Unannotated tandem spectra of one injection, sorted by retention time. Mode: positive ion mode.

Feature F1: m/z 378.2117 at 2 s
| m/z | rel. int. |
|---|---|
| 361.287 | 100 |
| 157.095 | 66 |
| 360.336 | 57 |
| 99.061 | 55 |
| 248.221 | 44 |
| 343.249 | 39 |
| 111.122 | 34 |
| 141.144 | 30 |
| 113.147 | 28 |
| 115.152 | 24 |
| 101.043 | 23 |
| 109.146 | 18 |
| 131.122 | 15 |
| 159.164 | 15 |
| 193.182 | 13 |
| 332.235 | 12 |
| 142.121 | 11 |
| 231.253 | 11 |
| 327.308 | 11 |
| 137.112 | 10 |
| 303.287 | 10 |
| 348.999 | 10 |
| 311.242 | 9 |
| 143.162 | 9 |
| 221.170 | 9 |
| 342.214 | 8 |
| 325.192 | 7 |
| 318.362 | 7 |
| 315.377 | 7 |
| 301.232 | 7 |
| 73.068 | 7 |
| 335.417 | 6 |
| 290.063 | 6 |
| 280.168 | 6 |
| 125.142 | 6 |
| 266.874 | 6 |

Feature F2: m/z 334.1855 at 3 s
| m/z | rel. int. |
|---|---|
| 317.235 | 100 |
| 316.276 | 72 |
| 97.126 | 57 |
| 171.182 | 38 |
| 113.151 | 30 |
| 169.025 | 29 |
| 204.213 | 26 |
| 115.092 | 21 |
| 149.196 | 21 |
| 299.250 | 19 |
| 123.023 | 17 |
| 157.180 | 17 |
| 167.138 | 16 |
| 109.093 | 15 |
| 187.218 | 14 |
| 95.117 | 12 |
| 111.117 | 11 |
| 127.024 | 11 |
| 183.167 | 10 |
| 274.270 | 9 |
| 141.047 | 8 |
| 155.158 | 8 |
| 259.069 | 8 |
| 215.187 | 7 |
| 153.161 | 7 |
| 290.272 | 6 |
| 206.169 | 6 |
| 142.987 | 6 |
| 243.184 | 6 |
| 272.133 | 5 |
| 131.090 | 5 |
| 189.208 | 5 |
| 145.082 | 5 |
| 137.121 | 4 |
| 181.090 | 4 |
| 159.106 | 4 |

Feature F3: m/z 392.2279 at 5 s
| m/z | rel. int. |
|---|---|
| 375.197 | 100 |
| 374.381 | 65 |
| 357.293 | 44 |
| 157.119 | 31 |
| 99.063 | 28 |
| 113.154 | 25 |
| 115.081 | 16 |
| 97.103 | 16 |
| 127.137 | 15 |
| 341.165 | 13 |
| 332.250 | 12 |
| 111.123 | 11 |
| 329.297 | 11 |
| 141.129 | 9 |
| 262.234 | 8 |
| 149.068 | 8 |
| 169.189 | 8 |
| 280.221 | 8 |
| 171.157 | 7 |
| 334.201 | 7 |
| 131.042 | 7 |
| 109.121 | 7 |
| 125.142 | 7 |
| 151.157 | 6 |
| 235.271 | 6 |
| 227.074 | 6 |
| 347.214 | 5 |
| 153.187 | 5 |
| 348.358 | 5 |
| 355.427 | 5 |
| 303.359 | 5 |
| 261.191 | 5 |
| 150.092 | 5 |
| 245.176 | 5 |
| 325.282 | 5 |
| 315.299 | 5 |

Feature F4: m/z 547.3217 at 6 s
| m/z | rel. int. |
|---|---|
| 529.357 | 100 |
| 417.279 | 67 |
| 530.282 | 49 |
| 489.283 | 28 |
| 487.177 | 27 |
| 459.248 | 25 |
| 512.411 | 24 |
| 528.509 | 23 |
| 503.255 | 19 |
| 511.522 | 17 |
| 361.323 | 13 |
| 449.219 | 13 |
| 485.450 | 12 |
| 229.262 | 12 |
| 343.185 | 10 |
| 427.223 | 10 |
| 471.346 | 10 |
| 499.470 | 10 |
| 484.537 | 9 |
| 357.272 | 9 |
| 123.138 | 9 |
| 211.095 | 9 |
| 311.191 | 9 |
| 441.469 | 9 |
| 473.233 | 8 |
| 435.321 | 8 |
| 359.187 | 8 |
| 447.306 | 8 |
| 354.985 | 8 |
| 416.499 | 8 |
| 538.945 | 8 |
| 325.298 | 8 |
| 415.498 | 8 |
| 181.118 | 7 |
| 295.222 | 7 |
| 301.171 | 7 |

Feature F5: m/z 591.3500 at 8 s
| m/z | rel. int. |
|---|---|
| 573.545 | 100 |
| 461.317 | 54 |
| 574.488 | 46 |
| 533.380 | 34 |
| 556.360 | 28 |
| 493.232 | 25 |
| 547.321 | 22 |
| 531.287 | 21 |
| 401.357 | 21 |
| 572.779 | 20 |
| 503.413 | 19 |
| 405.309 | 18 |
| 331.197 | 17 |
| 515.415 | 16 |
| 459.241 | 16 |
| 255.263 | 16 |
| 273.242 | 15 |
| 329.139 | 13 |
| 471.294 | 13 |
| 555.432 | 13 |
| 403.427 | 13 |
| 431.313 | 12 |
| 211.244 | 12 |
| 377.240 | 12 |
| 181.189 | 11 |
| 375.221 | 11 |
| 345.242 | 11 |
| 545.642 | 11 |
| 517.395 | 10 |
| 289.190 | 10 |
| 385.294 | 10 |
| 415.208 | 9 |
| 369.350 | 9 |
| 529.373 | 9 |
| 363.191 | 9 |
| 123.072 | 9 |

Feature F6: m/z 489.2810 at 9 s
| m/z | rel. int. |
|---|---|
| 471.322 | 100 |
| 472.277 | 60 |
| 480.954 | 48 |
| 359.240 | 22 |
| 429.342 | 20 |
| 454.235 | 20 |
| 255.114 | 15 |
| 431.274 | 15 |
| 401.357 | 13 |
| 369.241 | 13 |
| 415.236 | 13 |
| 445.296 | 13 |
| 443.269 | 12 |
| 357.159 | 11 |
| 297.187 | 10 |
| 470.477 | 10 |
| 375.276 | 10 |
| 385.185 | 9 |
| 391.040 | 9 |
| 341.252 | 9 |
| 427.325 | 9 |
| 283.133 | 9 |
| 453.048 | 9 |
| 457.395 | 8 |
| 299.344 | 7 |
| 413.259 | 7 |
| 253.019 | 7 |
| 211.136 | 7 |
| 285.224 | 7 |
| 223.187 | 7 |
| 209.153 | 7 |
| 123.145 | 7 |
| 480.006 | 6 |
| 329.166 | 6 |
| 270.169 | 6 |
| 269.183 | 6 |

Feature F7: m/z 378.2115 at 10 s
| m/z | rel. int. |
|---|---|
| 360.319 | 100 |
| 361.264 | 76 |
| 248.216 | 56 |
| 99.125 | 43 |
| 157.103 | 38 |
| 343.211 | 28 |
| 123.161 | 27 |
| 113.109 | 26 |
| 155.137 | 17 |
| 142.111 | 16 |
| 318.240 | 13 |
| 290.022 | 13 |
| 151.139 | 11 |
| 283.316 | 10 |
| 109.125 | 10 |
| 332.161 | 9 |
| 171.131 | 9 |
| 137.127 | 9 |
| 311.287 | 9 |
| 169.102 | 8 |
| 231.101 | 7 |
| 85.045 | 7 |
| 300.745 | 7 |
| 316.297 | 7 |
| 125.035 | 7 |
| 263.260 | 7 |
| 143.166 | 6 |
| 227.123 | 6 |
| 210.188 | 6 |
| 334.372 | 6 |
| 341.328 | 5 |
| 223.208 | 5 |
| 336.370 | 5 |
| 124.040 | 5 |
| 167.171 | 5 |
| 363.077 | 4 |

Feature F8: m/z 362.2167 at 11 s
| m/z | rel. int. |
|---|---|
| 345.233 | 100 |
| 99.036 | 23 |
| 344.334 | 23 |
| 97.115 | 19 |
| 101.133 | 16 |
| 113.148 | 15 |
| 115.119 | 12 |
| 111.078 | 12 |
| 157.130 | 10 |
| 327.275 | 9 |
| 123.114 | 8 |
| 343.651 | 6 |
| 141.051 | 5 |
| 295.232 | 5 |
| 215.211 | 5 |
| 232.223 | 5 |
| 95.129 | 5 |
| 285.239 | 4 |
| 302.182 | 4 |
| 137.154 | 4 |
| 181.149 | 4 |
| 318.199 | 3 |
| 347.212 | 3 |
| 287.230 | 3 |
| 173.128 | 3 |
| 299.291 | 3 |
| 93.084 | 3 |
| 311.289 | 3 |
| 171.090 | 3 |
| 319.363 | 3 |
| 117.085 | 2 |
| 196.231 | 2 |
| 183.144 | 2 |
| 264.151 | 2 |
| 175.196 | 2 |
| 131.134 | 2 |

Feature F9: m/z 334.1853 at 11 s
| m/z | rel. int. |
|---|---|
| 317.235 | 100 |
| 316.305 | 71 |
| 115.078 | 47 |
| 97.123 | 45 |
| 169.178 | 34 |
| 149.109 | 30 |
| 99.122 | 29 |
| 299.199 | 28 |
| 113.061 | 28 |
| 141.097 | 27 |
| 157.105 | 26 |
| 171.132 | 25 |
| 167.117 | 24 |
| 204.185 | 16 |
| 109.055 | 15 |
| 155.181 | 15 |
| 123.155 | 13 |
| 274.207 | 13 |
| 191.079 | 12 |
| 243.297 | 11 |
| 153.093 | 9 |
| 165.210 | 8 |
| 281.344 | 8 |
| 217.159 | 8 |
| 298.308 | 7 |
| 131.136 | 7 |
| 187.137 | 6 |
| 137.120 | 6 |
| 259.186 | 6 |
| 121.091 | 5 |
| 225.255 | 5 |
| 244.181 | 5 |
| 152.071 | 5 |
| 195.171 | 5 |
| 258.267 | 5 |
| 266.096 | 5 |

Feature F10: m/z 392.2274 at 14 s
| m/z | rel. int. |
|---|---|
| 375.224 | 100 |
| 374.329 | 89 |
| 357.201 | 37 |
| 157.144 | 32 |
| 113.048 | 30 |
| 97.081 | 29 |
| 373.402 | 25 |
| 115.151 | 24 |
| 329.309 | 17 |
| 101.101 | 17 |
| 123.052 | 16 |
| 166.958 | 16 |
| 356.325 | 15 |
| 169.107 | 14 |
| 148.965 | 14 |
| 334.261 | 13 |
| 171.056 | 13 |
| 111.149 | 11 |
| 280.246 | 11 |
| 137.136 | 11 |
| 304.247 | 10 |
| 315.289 | 8 |
| 153.163 | 8 |
| 125.150 | 7 |
| 332.380 | 7 |
| 341.247 | 7 |
| 165.041 | 7 |
| 206.073 | 7 |
| 262.229 | 6 |
| 265.161 | 6 |
| 155.181 | 6 |
| 350.372 | 6 |
| 109.140 | 6 |
| 330.316 | 6 |
| 139.128 | 6 |
| 114.046 | 5 |

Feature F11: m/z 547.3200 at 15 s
| m/z | rel. int. |
|---|---|
| 529.295 | 100 |
| 417.269 | 56 |
| 530.370 | 43 |
| 512.347 | 40 |
| 487.360 | 23 |
| 459.159 | 21 |
| 511.412 | 20 |
| 489.416 | 19 |
| 427.095 | 17 |
| 485.268 | 16 |
| 122.977 | 15 |
| 500.401 | 15 |
| 449.176 | 14 |
| 528.359 | 13 |
| 359.066 | 12 |
| 281.066 | 11 |
| 471.446 | 11 |
| 311.220 | 10 |
| 269.208 | 9 |
| 403.251 | 9 |
| 415.272 | 9 |
| 374.291 | 9 |
| 515.421 | 9 |
| 470.473 | 9 |
| 139.072 | 9 |
| 227.082 | 9 |
| 503.427 | 8 |
| 267.153 | 8 |
| 341.352 | 8 |
| 391.369 | 8 |
| 400.433 | 8 |
| 433.382 | 8 |
| 357.305 | 8 |
| 299.311 | 7 |
| 457.364 | 7 |
| 327.195 | 7 |

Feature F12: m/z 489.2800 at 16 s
| m/z | rel. int. |
|---|---|
| 471.353 | 100 |
| 472.384 | 71 |
| 480.761 | 55 |
| 401.406 | 37 |
| 429.272 | 25 |
| 453.318 | 22 |
| 359.221 | 19 |
| 454.280 | 16 |
| 283.223 | 14 |
| 169.204 | 13 |
| 329.215 | 12 |
| 415.309 | 12 |
| 427.044 | 12 |
| 431.316 | 12 |
| 399.102 | 11 |
| 412.386 | 10 |
| 443.301 | 10 |
| 369.381 | 10 |
| 445.309 | 10 |
| 197.075 | 9 |
| 211.088 | 9 |
| 305.307 | 8 |
| 269.097 | 8 |
| 299.271 | 7 |
| 245.102 | 7 |
| 309.304 | 7 |
| 301.095 | 7 |
| 285.074 | 7 |
| 300.303 | 7 |
| 303.120 | 6 |
| 436.317 | 6 |
| 235.134 | 6 |
| 358.265 | 6 |
| 391.216 | 6 |
| 387.257 | 6 |
| 413.299 | 6 |

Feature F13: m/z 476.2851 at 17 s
| m/z | rel. int. |
|---|---|
| 459.320 | 100 |
| 460.281 | 46 |
| 458.438 | 18 |
| 347.293 | 15 |
| 417.366 | 14 |
| 419.421 | 11 |
| 346.266 | 11 |
| 442.337 | 10 |
| 441.319 | 10 |
| 357.217 | 9 |
| 123.012 | 9 |
| 389.365 | 9 |
| 113.005 | 9 |
| 431.406 | 8 |
| 403.320 | 7 |
| 415.363 | 7 |
| 433.306 | 7 |
| 329.170 | 6 |
| 265.096 | 6 |
| 435.304 | 6 |
| 377.231 | 5 |
| 271.223 | 5 |
| 400.377 | 5 |
| 416.269 | 5 |
| 232.174 | 5 |
| 291.331 | 4 |
| 99.093 | 4 |
| 307.241 | 4 |
| 177.188 | 4 |
| 137.084 | 4 |
| 215.024 | 4 |
| 413.299 | 4 |
| 277.286 | 4 |
| 157.130 | 3 |
| 363.203 | 3 |
| 373.331 | 3 |

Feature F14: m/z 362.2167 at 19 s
| m/z | rel. int. |
|---|---|
| 345.199 | 100 |
| 99.044 | 23 |
| 113.102 | 21 |
| 157.057 | 20 |
| 327.112 | 10 |
| 141.166 | 9 |
| 115.107 | 9 |
| 123.166 | 7 |
| 95.124 | 7 |
| 215.184 | 7 |
| 139.110 | 6 |
| 131.138 | 5 |
| 153.165 | 4 |
| 211.194 | 4 |
| 181.148 | 3 |
| 299.125 | 3 |
| 171.189 | 3 |
| 285.195 | 3 |
| 232.217 | 3 |
| 287.210 | 3 |
| 127.111 | 3 |
| 159.125 | 3 |
| 169.180 | 3 |
| 121.083 | 3 |
| 334.319 | 3 |
| 320.162 | 2 |
| 252.017 | 2 |
| 155.134 | 2 |
| 347.092 | 2 |
| 311.220 | 2 |
| 191.128 | 2 |
| 303.243 | 2 |
| 269.305 | 2 |
| 203.142 | 2 |
| 263.736 | 2 |
| 343.400 | 2 |

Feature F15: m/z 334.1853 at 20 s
| m/z | rel. int. |
|---|---|
| 317.167 | 100 |
| 316.180 | 90 |
| 101.129 | 45 |
| 169.113 | 41 |
| 171.160 | 28 |
| 115.115 | 26 |
| 113.052 | 26 |
| 109.116 | 22 |
| 299.263 | 20 |
| 274.266 | 20 |
| 157.132 | 20 |
| 149.166 | 18 |
| 123.104 | 15 |
| 111.064 | 14 |
| 283.255 | 13 |
| 204.214 | 11 |
| 155.162 | 11 |
| 138.892 | 11 |
| 143.186 | 11 |
| 306.342 | 10 |
| 127.167 | 9 |
| 280.041 | 9 |
| 292.234 | 9 |
| 271.165 | 9 |
| 203.199 | 8 |
| 298.254 | 8 |
| 241.203 | 7 |
| 153.074 | 7 |
| 257.234 | 7 |
| 273.099 | 6 |
| 125.109 | 6 |
| 325.255 | 6 |
| 289.244 | 6 |
| 165.181 | 6 |
| 240.246 | 6 |
| 178.084 | 6 |

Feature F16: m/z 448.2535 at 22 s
| m/z | rel. int. |
|---|---|
| 431.230 | 100 |
| 318.308 | 42 |
| 169.099 | 32 |
| 413.347 | 31 |
| 430.322 | 26 |
| 157.092 | 19 |
| 123.128 | 16 |
| 99.109 | 15 |
| 141.134 | 13 |
| 371.227 | 9 |
| 187.186 | 8 |
| 397.294 | 8 |
| 155.121 | 8 |
| 204.202 | 8 |
| 385.235 | 7 |
| 388.380 | 7 |
| 171.112 | 7 |
| 429.317 | 7 |
| 165.113 | 7 |
| 125.159 | 7 |
| 301.179 | 7 |
| 127.148 | 6 |
| 213.208 | 6 |
| 321.306 | 6 |
| 139.120 | 6 |
| 412.500 | 6 |
| 227.163 | 6 |
| 243.137 | 6 |
| 395.230 | 5 |
| 373.113 | 5 |
| 181.187 | 5 |
| 353.209 | 5 |
| 131.073 | 5 |
| 143.124 | 5 |
| 121.133 | 4 |
| 152.943 | 4 |

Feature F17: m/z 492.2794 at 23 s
| m/z | rel. int. |
|---|---|
| 474.359 | 100 |
| 475.200 | 81 |
| 362.200 | 56 |
| 457.286 | 39 |
| 432.293 | 38 |
| 473.457 | 24 |
| 157.172 | 23 |
| 113.076 | 22 |
| 123.035 | 21 |
| 141.070 | 16 |
| 139.138 | 13 |
| 319.263 | 12 |
| 431.338 | 12 |
| 429.266 | 12 |
| 439.381 | 10 |
| 125.168 | 10 |
| 415.307 | 10 |
| 287.219 | 9 |
| 181.038 | 9 |
| 111.120 | 9 |
| 446.327 | 8 |
| 456.382 | 8 |
| 302.200 | 8 |
| 434.315 | 8 |
| 137.049 | 8 |
| 169.083 | 8 |
| 418.127 | 7 |
| 171.163 | 7 |
| 243.057 | 7 |
| 317.141 | 7 |
| 109.049 | 7 |
| 214.906 | 7 |
| 334.322 | 6 |
| 299.168 | 6 |
| 444.403 | 6 |
| 417.129 | 6 |

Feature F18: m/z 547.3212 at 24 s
| m/z | rel. int. |
|---|---|
| 529.436 | 100 |
| 530.388 | 53 |
| 417.237 | 52 |
| 512.300 | 44 |
| 528.770 | 31 |
| 459.442 | 23 |
| 427.295 | 22 |
| 343.288 | 21 |
| 449.264 | 21 |
| 511.267 | 21 |
| 470.269 | 20 |
| 503.313 | 19 |
| 487.312 | 18 |
| 489.367 | 18 |
| 473.275 | 14 |
| 255.166 | 13 |
| 267.214 | 12 |
| 357.264 | 12 |
| 362.227 | 11 |
| 303.159 | 11 |
| 415.351 | 11 |
| 177.147 | 11 |
| 471.341 | 11 |
| 229.188 | 10 |
| 341.186 | 10 |
| 245.194 | 10 |
| 407.297 | 10 |
| 289.308 | 10 |
| 299.189 | 9 |
| 123.089 | 9 |
| 237.294 | 9 |
| 359.280 | 9 |
| 387.230 | 9 |
| 433.328 | 9 |
| 311.229 | 9 |
| 287.148 | 8 |

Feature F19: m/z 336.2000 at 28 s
| m/z | rel. int. |
|---|---|
| 318.294 | 100 |
| 319.236 | 56 |
| 123.061 | 33 |
| 301.338 | 15 |
| 276.220 | 15 |
| 222.078 | 15 |
| 278.155 | 14 |
| 99.128 | 13 |
| 308.085 | 12 |
| 141.156 | 12 |
| 115.146 | 11 |
| 300.201 | 11 |
| 218.227 | 10 |
| 269.305 | 10 |
| 191.087 | 10 |
| 113.077 | 9 |
| 164.190 | 8 |
| 294.269 | 8 |
| 242.783 | 8 |
| 178.207 | 8 |
| 137.136 | 8 |
| 177.088 | 7 |
| 317.336 | 7 |
| 111.141 | 7 |
| 165.059 | 7 |
| 248.188 | 7 |
| 285.249 | 6 |
| 179.103 | 6 |
| 197.126 | 6 |
| 176.094 | 5 |
| 161.099 | 5 |
| 157.189 | 5 |
| 110.098 | 5 |
| 206.209 | 5 |
| 127.091 | 5 |
| 292.268 | 5 |

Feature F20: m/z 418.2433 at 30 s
| m/z | rel. int. |
|---|---|
| 401.245 | 100 |
| 402.317 | 39 |
| 123.109 | 20 |
| 373.369 | 18 |
| 383.314 | 15 |
| 384.193 | 15 |
| 375.304 | 14 |
| 361.251 | 14 |
| 289.256 | 12 |
| 319.188 | 9 |
| 359.302 | 8 |
| 342.263 | 8 |
| 363.181 | 8 |
| 275.223 | 7 |
| 345.397 | 7 |
| 149.003 | 6 |
| 99.110 | 6 |
| 293.281 | 6 |
| 315.199 | 6 |
| 229.111 | 6 |
| 265.198 | 5 |
| 191.160 | 5 |
| 321.104 | 5 |
| 271.167 | 5 |
| 317.323 | 5 |
| 141.128 | 5 |
| 299.258 | 5 |
| 331.256 | 5 |
| 357.398 | 5 |
| 175.226 | 4 |
| 377.330 | 4 |
| 225.114 | 4 |
| 165.202 | 4 |
| 221.174 | 4 |
| 337.294 | 4 |
| 251.258 | 4 |

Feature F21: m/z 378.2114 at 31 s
| m/z | rel. int. |
|---|---|
| 361.231 | 100 |
| 360.316 | 94 |
| 97.091 | 83 |
| 115.083 | 81 |
| 99.138 | 73 |
| 113.125 | 68 |
| 123.085 | 57 |
| 101.046 | 50 |
| 141.123 | 47 |
| 248.153 | 43 |
| 157.128 | 41 |
| 359.439 | 37 |
| 111.118 | 30 |
| 131.071 | 23 |
| 231.153 | 22 |
| 343.312 | 21 |
| 318.334 | 18 |
| 95.098 | 16 |
| 165.179 | 15 |
| 109.102 | 14 |
| 290.265 | 13 |
| 171.120 | 12 |
| 300.254 | 11 |
| 287.285 | 11 |
| 182.143 | 11 |
| 125.161 | 11 |
| 221.254 | 11 |
| 169.212 | 10 |
| 124.135 | 10 |
| 250.245 | 8 |
| 121.088 | 7 |
| 155.192 | 7 |
| 117.133 | 7 |
| 233.177 | 6 |
| 213.115 | 6 |
| 239.249 | 6 |

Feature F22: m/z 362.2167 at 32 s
| m/z | rel. int. |
|---|---|
| 345.261 | 100 |
| 97.112 | 24 |
| 344.319 | 23 |
| 99.031 | 22 |
| 113.123 | 19 |
| 101.110 | 15 |
| 111.143 | 11 |
| 327.281 | 10 |
| 157.113 | 10 |
| 141.126 | 9 |
| 232.197 | 8 |
| 123.109 | 7 |
| 343.131 | 6 |
| 215.151 | 6 |
| 302.114 | 5 |
| 295.207 | 5 |
| 181.226 | 5 |
| 287.098 | 5 |
| 95.124 | 4 |
| 267.134 | 3 |
| 121.123 | 3 |
| 125.140 | 3 |
| 109.141 | 3 |
| 127.104 | 3 |
| 153.084 | 3 |
| 285.252 | 3 |
| 317.212 | 3 |
| 299.290 | 3 |
| 155.192 | 3 |
| 235.124 | 2 |
| 91.066 | 2 |
| 316.360 | 2 |
| 171.210 | 2 |
| 264.195 | 2 |
| 137.139 | 2 |
| 68.955 | 2 |

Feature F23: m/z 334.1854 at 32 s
| m/z | rel. int. |
|---|---|
| 317.229 | 100 |
| 316.229 | 56 |
| 101.121 | 51 |
| 169.188 | 38 |
| 97.070 | 37 |
| 115.122 | 26 |
| 171.151 | 25 |
| 299.247 | 24 |
| 149.071 | 21 |
| 99.128 | 21 |
| 157.007 | 21 |
| 167.120 | 16 |
| 113.045 | 15 |
| 274.104 | 12 |
| 141.010 | 12 |
| 111.111 | 12 |
| 271.178 | 11 |
| 298.141 | 10 |
| 290.224 | 9 |
| 125.109 | 9 |
| 276.257 | 9 |
| 257.065 | 8 |
| 267.214 | 7 |
| 165.175 | 7 |
| 95.125 | 7 |
| 139.158 | 6 |
| 127.120 | 6 |
| 155.173 | 6 |
| 153.164 | 6 |
| 242.960 | 6 |
| 181.222 | 5 |
| 258.269 | 5 |
| 225.222 | 5 |
| 204.159 | 5 |
| 239.094 | 5 |
| 215.174 | 5 |

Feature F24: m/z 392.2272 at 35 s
| m/z | rel. int. |
|---|---|
| 375.260 | 100 |
| 374.344 | 71 |
| 357.229 | 39 |
| 373.699 | 25 |
| 157.068 | 23 |
| 123.164 | 17 |
| 101.026 | 16 |
| 329.298 | 15 |
| 115.131 | 14 |
| 149.112 | 12 |
| 262.321 | 11 |
| 167.112 | 11 |
| 279.151 | 10 |
| 332.296 | 10 |
| 341.268 | 9 |
| 304.298 | 9 |
| 109.124 | 9 |
| 125.080 | 8 |
| 278.270 | 8 |
| 127.165 | 8 |
| 131.036 | 8 |
| 171.111 | 8 |
| 159.141 | 7 |
| 165.199 | 7 |
| 95.114 | 7 |
| 334.406 | 6 |
| 348.255 | 6 |
| 150.135 | 5 |
| 280.254 | 5 |
| 250.205 | 5 |
| 251.289 | 5 |
| 317.299 | 5 |
| 345.406 | 5 |
| 217.021 | 5 |
| 325.389 | 4 |
| 257.223 | 4 |

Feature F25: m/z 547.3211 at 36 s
| m/z | rel. int. |
|---|---|
| 529.385 | 100 |
| 530.462 | 53 |
| 417.376 | 42 |
| 512.383 | 36 |
| 503.368 | 26 |
| 489.435 | 24 |
| 487.409 | 20 |
| 459.397 | 19 |
| 528.659 | 18 |
| 471.219 | 15 |
| 449.115 | 15 |
| 341.327 | 14 |
| 427.170 | 13 |
| 511.488 | 13 |
| 415.147 | 12 |
| 269.228 | 12 |
| 502.332 | 12 |
| 357.268 | 11 |
| 333.146 | 11 |
| 255.244 | 10 |
| 313.249 | 9 |
| 123.120 | 9 |
| 311.302 | 9 |
| 302.367 | 8 |
| 373.118 | 8 |
| 245.125 | 8 |
| 416.492 | 8 |
| 273.230 | 8 |
| 473.369 | 8 |
| 259.204 | 8 |
| 303.232 | 8 |
| 485.097 | 7 |
| 470.350 | 7 |
| 299.282 | 7 |
| 237.226 | 7 |
| 323.226 | 7 |

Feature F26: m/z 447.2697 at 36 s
| m/z | rel. int. |
|---|---|
| 431.271 | 100 |
| 318.308 | 45 |
| 430.339 | 39 |
| 169.076 | 32 |
| 413.267 | 30 |
| 123.103 | 25 |
| 157.108 | 18 |
| 109.111 | 17 |
| 115.137 | 16 |
| 113.054 | 13 |
| 141.134 | 13 |
| 111.120 | 13 |
| 371.257 | 12 |
| 204.094 | 12 |
| 429.432 | 11 |
| 137.140 | 10 |
| 97.084 | 10 |
| 125.146 | 10 |
| 397.321 | 9 |
| 385.280 | 9 |
| 187.179 | 8 |
| 381.242 | 8 |
| 395.280 | 8 |
| 301.338 | 7 |
| 243.186 | 7 |
| 241.135 | 7 |
| 153.156 | 6 |
| 127.091 | 6 |
| 373.353 | 6 |
| 179.187 | 6 |
| 171.190 | 6 |
| 412.359 | 5 |
| 229.199 | 5 |
| 185.084 | 5 |
| 149.165 | 5 |
| 388.437 | 5 |

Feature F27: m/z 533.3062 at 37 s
| m/z | rel. int. |
|---|---|
| 515.355 | 100 |
| 525.023 | 69 |
| 516.370 | 64 |
| 403.369 | 31 |
| 498.411 | 28 |
| 473.285 | 26 |
| 497.473 | 20 |
| 475.381 | 20 |
| 413.214 | 18 |
| 445.360 | 17 |
| 514.389 | 16 |
| 433.280 | 14 |
| 487.457 | 13 |
| 343.268 | 13 |
| 435.165 | 13 |
| 521.979 | 12 |
| 371.280 | 11 |
| 285.184 | 11 |
| 271.177 | 11 |
| 345.071 | 10 |
| 480.396 | 10 |
| 181.209 | 10 |
| 245.185 | 10 |
| 457.315 | 10 |
| 471.437 | 10 |
| 267.262 | 9 |
| 301.177 | 9 |
| 123.012 | 9 |
| 417.275 | 9 |
| 359.346 | 9 |
| 363.403 | 9 |
| 213.256 | 9 |
| 456.344 | 8 |
| 401.270 | 8 |
| 256.229 | 8 |
| 194.961 | 8 |

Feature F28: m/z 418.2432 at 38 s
| m/z | rel. int. |
|---|---|
| 123.081 | 100 |
| 99.043 | 73 |
| 197.079 | 60 |
| 305.135 | 57 |
| 265.096 | 51 |
| 123.115 | 51 |
| 401.256 | 47 |
| 211.974 | 46 |
| 359.152 | 46 |
| 185.079 | 45 |
| 359.170 | 44 |
| 137.173 | 41 |

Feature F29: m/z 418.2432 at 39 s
| m/z | rel. int. |
|---|---|
| 401.272 | 100 |
| 402.233 | 32 |
| 359.233 | 18 |
| 383.380 | 13 |
| 373.211 | 12 |
| 384.256 | 11 |
| 361.318 | 9 |
| 123.112 | 9 |
| 375.257 | 9 |
| 357.355 | 9 |
| 275.192 | 8 |
| 317.384 | 7 |
| 331.371 | 6 |
| 305.344 | 6 |
| 345.406 | 6 |
| 249.176 | 5 |
| 289.186 | 5 |
| 165.112 | 5 |
| 342.270 | 5 |
| 410.358 | 5 |
| 271.109 | 5 |
| 321.228 | 5 |
| 377.350 | 4 |
| 256.290 | 4 |
| 273.177 | 4 |
| 338.395 | 4 |
| 307.252 | 4 |
| 299.198 | 4 |
| 191.189 | 4 |
| 291.341 | 3 |
| 127.131 | 3 |
| 222.974 | 3 |
| 255.254 | 3 |
| 391.328 | 3 |
| 235.205 | 3 |
| 343.337 | 3 |

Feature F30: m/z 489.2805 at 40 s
| m/z | rel. int. |
|---|---|
| 471.125 | 100 |
| 472.260 | 51 |
| 480.896 | 44 |
| 454.352 | 18 |
| 359.234 | 14 |
| 429.227 | 14 |
| 369.354 | 10 |
| 401.342 | 9 |
| 391.140 | 9 |
| 453.316 | 9 |
| 287.055 | 8 |
| 443.277 | 8 |
| 431.248 | 7 |
| 299.184 | 7 |
| 413.289 | 7 |
| 301.163 | 7 |
| 169.138 | 7 |
| 208.019 | 7 |
| 267.224 | 7 |
| 269.236 | 7 |
| 341.311 | 6 |
| 181.101 | 6 |
| 385.166 | 6 |
| 415.264 | 6 |
| 357.276 | 6 |
| 327.308 | 6 |
| 313.167 | 5 |
| 329.191 | 5 |
| 426.396 | 5 |
| 317.234 | 5 |
| 319.262 | 5 |
| 427.466 | 5 |
| 305.124 | 5 |
| 271.189 | 5 |
| 197.099 | 5 |
| 343.219 | 5 |

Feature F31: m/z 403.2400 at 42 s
| m/z | rel. int. |
|---|---|
| 385.221 | 100 |
| 386.226 | 47 |
| 343.180 | 15 |
| 357.174 | 13 |
| 345.216 | 13 |
| 283.262 | 13 |
| 255.230 | 12 |
| 329.294 | 11 |
| 271.217 | 11 |
| 359.102 | 10 |
| 326.333 | 10 |
| 367.389 | 8 |
| 315.193 | 8 |
| 197.170 | 8 |
| 273.194 | 7 |
| 368.309 | 6 |
| 279.169 | 6 |
| 205.099 | 5 |
| 183.138 | 5 |
| 275.329 | 5 |
| 299.171 | 4 |
| 331.311 | 4 |
| 149.124 | 4 |
| 99.106 | 4 |
| 307.315 | 4 |
| 289.218 | 4 |
| 213.161 | 3 |
| 287.229 | 3 |
| 97.130 | 3 |
| 137.062 | 3 |
| 305.172 | 3 |
| 160.203 | 3 |
| 123.067 | 3 |
| 181.184 | 3 |
| 366.417 | 3 |
| 171.038 | 3 |

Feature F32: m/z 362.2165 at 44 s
| m/z | rel. int. |
|---|---|
| 345.177 | 100 |
| 113.070 | 25 |
| 157.112 | 20 |
| 97.104 | 18 |
| 344.274 | 13 |
| 111.136 | 11 |
| 327.290 | 11 |
| 101.127 | 9 |
| 115.088 | 9 |
| 215.224 | 8 |
| 287.322 | 7 |
| 141.158 | 5 |
| 232.106 | 5 |
| 299.355 | 4 |
| 343.137 | 4 |
| 326.102 | 4 |
| 139.126 | 4 |
| 295.270 | 3 |
| 285.199 | 3 |
| 347.256 | 3 |
| 288.243 | 3 |
| 95.125 | 3 |
| 225.181 | 2 |
| 127.145 | 2 |
| 199.162 | 2 |
| 304.323 | 2 |
| 191.122 | 2 |
| 187.202 | 2 |
| 302.168 | 2 |
| 213.105 | 2 |
| 334.341 | 2 |
| 262.206 | 2 |
| 306.347 | 2 |
| 137.126 | 2 |
| 250.937 | 2 |
| 171.185 | 2 |

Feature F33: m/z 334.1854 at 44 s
| m/z | rel. int. |
|---|---|
| 317.181 | 100 |
| 316.224 | 67 |
| 169.196 | 52 |
| 171.213 | 43 |
| 97.031 | 40 |
| 109.149 | 33 |
| 157.081 | 30 |
| 299.247 | 27 |
| 101.110 | 25 |
| 129.154 | 23 |
| 149.155 | 20 |
| 113.132 | 16 |
| 141.142 | 15 |
| 123.143 | 15 |
| 167.106 | 14 |
| 99.136 | 14 |
| 111.115 | 12 |
| 204.111 | 12 |
| 271.324 | 11 |
| 131.156 | 10 |
| 187.137 | 9 |
| 153.057 | 9 |
| 292.326 | 9 |
| 139.131 | 8 |
| 203.123 | 8 |
| 257.196 | 7 |
| 274.174 | 6 |
| 267.298 | 6 |
| 239.205 | 5 |
| 199.241 | 5 |
| 202.188 | 5 |
| 143.151 | 4 |
| 290.325 | 4 |
| 127.044 | 4 |
| 230.242 | 4 |
| 229.250 | 4 |

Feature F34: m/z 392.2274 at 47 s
| m/z | rel. int. |
|---|---|
| 375.204 | 100 |
| 374.286 | 53 |
| 113.046 | 22 |
| 99.024 | 22 |
| 357.282 | 21 |
| 157.176 | 19 |
| 97.136 | 18 |
| 123.139 | 12 |
| 101.065 | 10 |
| 341.289 | 10 |
| 115.153 | 9 |
| 262.194 | 9 |
| 127.147 | 9 |
| 280.190 | 8 |
| 346.388 | 7 |
| 111.127 | 7 |
| 149.161 | 7 |
| 167.057 | 7 |
| 141.101 | 7 |
| 329.289 | 7 |
| 152.988 | 6 |
| 125.093 | 6 |
| 109.129 | 6 |
| 334.294 | 6 |
| 243.206 | 6 |
| 291.106 | 6 |
| 301.206 | 5 |
| 169.093 | 5 |
| 279.105 | 5 |
| 95.079 | 5 |
| 384.189 | 5 |
| 332.321 | 5 |
| 139.149 | 4 |
| 221.244 | 4 |
| 185.112 | 4 |
| 295.326 | 4 |

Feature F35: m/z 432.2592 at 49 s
| m/z | rel. int. |
|---|---|
| 416.254 | 100 |
| 415.294 | 84 |
| 397.248 | 18 |
| 414.331 | 15 |
| 373.238 | 14 |
| 398.256 | 13 |
| 345.195 | 12 |
| 375.126 | 11 |
| 387.327 | 9 |
| 303.173 | 9 |
| 382.344 | 8 |
| 123.129 | 7 |
| 405.365 | 6 |
| 389.372 | 6 |
| 127.146 | 6 |
| 275.159 | 5 |
| 361.203 | 5 |
| 359.338 | 5 |
| 97.091 | 5 |
| 193.085 | 5 |
| 356.336 | 5 |
| 211.090 | 5 |
| 227.120 | 4 |
| 313.236 | 4 |
| 115.054 | 4 |
| 191.126 | 4 |
| 168.194 | 4 |
| 391.323 | 4 |
| 388.328 | 4 |
| 263.156 | 4 |
| 99.071 | 3 |
| 291.265 | 3 |
| 113.073 | 3 |
| 102.140 | 3 |
| 285.249 | 3 |
| 181.144 | 3 |

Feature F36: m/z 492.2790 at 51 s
| m/z | rel. int. |
|---|---|
| 475.244 | 100 |
| 474.341 | 78 |
| 362.212 | 58 |
| 457.295 | 51 |
| 123.057 | 42 |
| 473.371 | 34 |
| 432.357 | 30 |
| 113.095 | 19 |
| 115.088 | 18 |
| 157.082 | 18 |
| 456.404 | 13 |
| 477.333 | 13 |
| 417.293 | 13 |
| 111.029 | 12 |
| 433.215 | 12 |
| 429.315 | 12 |
| 141.186 | 11 |
| 171.123 | 10 |
| 248.203 | 10 |
| 431.388 | 10 |
| 166.983 | 9 |
| 415.303 | 9 |
| 287.167 | 9 |
| 425.390 | 8 |
| 181.168 | 8 |
| 243.164 | 8 |
| 169.060 | 8 |
| 327.073 | 7 |
| 124.988 | 7 |
| 153.163 | 7 |
| 345.273 | 7 |
| 215.173 | 7 |
| 304.174 | 6 |
| 231.130 | 6 |
| 185.091 | 6 |
| 257.183 | 6 |

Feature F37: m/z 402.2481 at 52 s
| m/z | rel. int. |
|---|---|
| 385.360 | 100 |
| 386.305 | 72 |
| 384.684 | 34 |
| 343.246 | 28 |
| 357.326 | 27 |
| 329.287 | 23 |
| 361.191 | 22 |
| 271.100 | 22 |
| 367.283 | 19 |
| 305.191 | 19 |
| 283.297 | 17 |
| 315.264 | 12 |
| 345.230 | 12 |
| 359.227 | 11 |
| 273.294 | 11 |
| 291.194 | 11 |
| 326.284 | 10 |
| 235.260 | 8 |
| 255.090 | 7 |
| 213.210 | 7 |
| 210.975 | 7 |
| 368.319 | 6 |
| 175.139 | 6 |
| 285.316 | 6 |
| 219.235 | 6 |
| 289.247 | 6 |
| 269.310 | 6 |
| 227.243 | 6 |
| 339.325 | 6 |
| 352.413 | 5 |
| 347.228 | 5 |
| 154.190 | 5 |
| 165.171 | 5 |
| 274.125 | 4 |
| 183.167 | 4 |
| 358.318 | 4 |

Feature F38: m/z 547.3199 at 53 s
| m/z | rel. int. |
|---|---|
| 529.428 | 100 |
| 417.348 | 60 |
| 530.376 | 60 |
| 528.801 | 33 |
| 512.368 | 32 |
| 487.312 | 26 |
| 501.409 | 24 |
| 459.197 | 18 |
| 427.346 | 17 |
| 471.391 | 15 |
| 449.240 | 15 |
| 489.348 | 15 |
| 515.393 | 12 |
| 285.164 | 12 |
| 433.287 | 12 |
| 485.408 | 11 |
| 389.242 | 11 |
| 343.281 | 11 |
| 503.319 | 11 |
| 329.264 | 10 |
| 511.448 | 10 |
| 447.337 | 10 |
| 331.235 | 9 |
| 237.280 | 9 |
| 416.388 | 9 |
| 273.212 | 9 |
| 536.235 | 9 |
| 399.171 | 9 |
| 469.447 | 9 |
| 357.264 | 9 |
| 374.313 | 9 |
| 345.082 | 9 |
| 258.946 | 8 |
| 431.245 | 8 |
| 321.278 | 8 |
| 139.091 | 8 |

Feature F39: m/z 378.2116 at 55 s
| m/z | rel. int. |
|---|---|
| 360.318 | 100 |
| 361.156 | 96 |
| 99.104 | 60 |
| 115.102 | 54 |
| 97.011 | 54 |
| 113.094 | 50 |
| 248.184 | 42 |
| 123.147 | 42 |
| 157.082 | 40 |
| 101.084 | 40 |
| 141.033 | 38 |
| 111.131 | 34 |
| 139.108 | 31 |
| 359.316 | 26 |
| 231.188 | 25 |
| 311.346 | 20 |
| 342.898 | 19 |
| 155.011 | 17 |
| 318.164 | 15 |
| 363.063 | 14 |
| 137.178 | 14 |
| 171.196 | 13 |
| 85.058 | 10 |
| 158.971 | 10 |
| 153.152 | 10 |
| 130.998 | 9 |
| 219.156 | 8 |
| 141.995 | 8 |
| 143.005 | 8 |
| 183.227 | 7 |
| 257.170 | 7 |
| 331.289 | 7 |
| 287.282 | 7 |
| 121.152 | 6 |
| 221.231 | 6 |
| 269.080 | 6 |

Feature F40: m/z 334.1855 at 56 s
| m/z | rel. int. |
|---|---|
| 317.268 | 100 |
| 316.272 | 55 |
| 101.094 | 34 |
| 169.211 | 31 |
| 157.114 | 29 |
| 109.127 | 22 |
| 115.145 | 19 |
| 171.124 | 19 |
| 274.213 | 18 |
| 299.293 | 16 |
| 125.168 | 12 |
| 123.126 | 11 |
| 257.303 | 11 |
| 149.176 | 10 |
| 141.152 | 9 |
| 131.087 | 8 |
| 276.233 | 7 |
| 167.150 | 7 |
| 292.272 | 7 |
| 155.188 | 7 |
| 298.255 | 7 |
| 165.192 | 7 |
| 271.220 | 7 |
| 127.113 | 7 |
| 139.057 | 6 |
| 215.181 | 6 |
| 181.126 | 5 |
| 193.034 | 5 |
| 137.124 | 5 |
| 148.050 | 4 |
| 79.024 | 4 |
| 247.167 | 4 |
| 246.034 | 4 |
| 105.002 | 4 |
| 187.210 | 3 |
| 204.211 | 3 |

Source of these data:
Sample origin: Homo sapiens
Acquired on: LTQ Orbitrap Velos
Study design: Human hepatocarcinoma cells (Huh7) were infected with Ebola virus or mock-treated and sampled over a 0-72 h time course for lipidomics. The design compares infected cells with time-matched mock controls.
This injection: time: 48 h; treatment: mock infection (no virus); material: hepatocarcinoma cell line cells; extract: chloroform/methanol lipid phase (MPLEx); method: lipidomics LC-MS/MS positive mode, LTQ Orbitrap Velos
Project: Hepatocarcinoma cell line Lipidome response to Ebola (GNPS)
